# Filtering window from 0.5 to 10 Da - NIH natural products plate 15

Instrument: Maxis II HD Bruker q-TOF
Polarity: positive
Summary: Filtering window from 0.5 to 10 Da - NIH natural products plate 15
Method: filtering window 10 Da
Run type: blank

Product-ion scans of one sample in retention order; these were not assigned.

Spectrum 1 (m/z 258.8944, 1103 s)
90.977(100)
238.000(65)
257.137(65)
194.011(44)
176.001(38)
239.995(37)
219.990(32)
151.999(23)
256.262(20)
198.957(20)
243.882(20)
143.959(20)
184.972(19)
196.006(18)
217.979(16)
177.993(14)
202.982(13)
255.200(13)
255.182(12)
221.979(12)
215.978(12)
235.901(11)

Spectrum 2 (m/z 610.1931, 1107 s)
355.070(100)
356.069(36)
239.096(26)
299.061(21)
357.065(19)
221.084(17)
149.046(11)
281.050(10)
285.009(10)
167.056(8)
415.036(7)
240.095(7)
418.995(6)
358.067(6)
147.065(5)
373.084(5)
73.047(5)
300.065(5)
91.057(4)
222.086(4)
416.034(4)
371.098(4)

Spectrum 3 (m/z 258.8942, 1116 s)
90.976(100)
238.000(41)
194.013(31)
257.136(27)
257.113(17)
219.988(16)
120.986(13)
196.009(12)
176.001(12)
184.975(10)
143.964(10)
239.996(10)
255.125(9)
115.963(8)
221.982(8)
151.996(7)
118.972(7)
213.012(7)
202.989(7)
233.987(6)
217.976(6)
156.991(6)

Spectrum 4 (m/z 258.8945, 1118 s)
90.977(100)
238.003(51)
257.122(43)
257.131(38)
175.999(24)
194.010(23)
239.996(22)
219.991(21)
198.956(20)
120.988(14)
256.265(13)
254.981(11)
255.198(10)
190.971(10)
202.986(10)
204.010(10)
184.978(9)
170.010(9)
196.004(9)
243.890(8)
190.900(8)
153.992(8)

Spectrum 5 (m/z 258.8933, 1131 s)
90.977(100)
257.131(53)
238.002(53)
194.008(33)
219.992(25)
176.001(21)
120.987(20)
239.999(18)
196.009(14)
198.956(13)
143.956(12)
184.975(12)
256.259(12)
152.001(11)
166.973(11)
161.972(10)
243.885(10)
215.975(9)
190.901(9)
118.971(9)
254.987(9)
255.059(8)

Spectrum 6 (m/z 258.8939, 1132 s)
90.977(100)
257.139(48)
194.012(40)
238.003(40)
176.000(28)
143.960(26)
239.994(22)
233.901(16)
120.988(16)
152.000(14)
219.993(14)
243.886(14)
196.005(10)
190.972(10)
118.971(10)
198.956(10)
156.982(8)
145.954(8)
256.301(8)
202.983(7)
141.980(7)
195.006(7)

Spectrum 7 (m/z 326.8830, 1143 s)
90.977(100)
261.894(64)
243.884(53)
158.965(29)
162.997(27)
263.892(25)
245.879(23)
156.988(17)
233.905(13)
279.900(13)
323.151(10)
148.964(10)
247.874(9)
244.884(9)
115.963(8)
264.893(7)
118.971(7)
262.902(7)
120.988(7)
286.987(6)
281.898(6)
116.972(6)

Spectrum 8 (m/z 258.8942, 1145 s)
90.976(100)
238.002(72)
194.011(43)
257.134(42)
257.160(33)
176.000(30)
184.974(26)
196.007(26)
190.903(22)
220.992(19)
177.996(18)
190.969(17)
219.993(17)
255.121(17)
143.963(16)
239.993(16)
189.011(15)
256.259(14)
257.100(13)
120.986(13)
203.998(11)
114.960(11)

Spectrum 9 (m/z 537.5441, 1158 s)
282.280(100)
299.307(96)
281.297(43)
537.536(38)
283.283(20)
300.310(17)
301.314(3)
162.997(3)

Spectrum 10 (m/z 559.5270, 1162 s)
559.516(100)
559.392(1)
559.402(1)

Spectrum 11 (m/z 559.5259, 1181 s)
158.963(100)
156.986(79)
90.977(51)
226.955(50)
330.841(43)
162.995(34)
486.971(30)
107.967(28)
354.981(25)
230.979(23)
515.014(22)
132.989(20)
186.994(20)
184.884(19)
148.981(16)
522.985(15)
329.068(14)
522.885(14)
543.047(13)
474.973(13)
203.057(13)
213.011(12)

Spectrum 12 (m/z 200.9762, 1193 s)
200.973(100)
182.962(97)
154.967(91)
155.974(72)
159.970(65)
153.959(48)
177.958(46)
160.949(39)
156.983(37)
177.979(37)
140.954(36)
161.971(36)
172.977(34)
159.945(31)
133.976(31)
114.956(30)
125.964(30)
178.959(28)
113.941(25)
131.951(25)
141.936(25)
115.980(25)

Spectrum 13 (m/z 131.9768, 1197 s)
113.964(100)
131.975(32)
72.938(20)
117.006(14)
84.960(13)
90.948(13)
115.965(11)
112.957(10)
97.010(8)
128.952(8)
116.972(8)
114.967(7)
117.960(7)
89.940(6)
111.969(6)
111.019(6)
100.943(5)
87.004(4)
78.014(4)
118.968(4)
88.951(4)
107.950(4)

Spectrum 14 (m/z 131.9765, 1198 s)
113.964(100)
131.975(34)
117.006(24)
72.938(24)
90.948(13)
115.964(11)
84.960(10)
128.952(10)
97.010(9)
112.957(8)
116.971(8)
106.000(7)
111.969(7)
114.966(7)
89.940(6)
117.959(6)
106.012(5)
111.020(5)
118.966(5)
88.005(5)
126.967(4)
100.943(4)

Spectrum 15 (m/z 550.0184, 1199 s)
526.994(100)
115.959(95)
133.970(38)
527.496(33)
538.501(24)
508.984(16)
113.964(14)
527.996(12)
464.719(8)
525.997(7)
517.989(7)
539.004(6)
539.499(5)
95.010(5)
116.961(5)
509.486(5)
318.790(4)
151.980(3)
528.994(3)
509.982(3)
529.498(3)
463.723(3)

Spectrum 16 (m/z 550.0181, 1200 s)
526.990(100)
115.959(63)
527.491(27)
133.969(26)
538.496(20)
508.980(15)
527.991(10)
525.998(8)
113.963(7)
95.009(5)
464.719(5)
116.960(5)
538.999(4)
518.001(4)
509.490(4)
470.984(4)
131.975(3)
537.000(3)
151.980(3)
482.732(3)
539.504(3)
336.803(3)
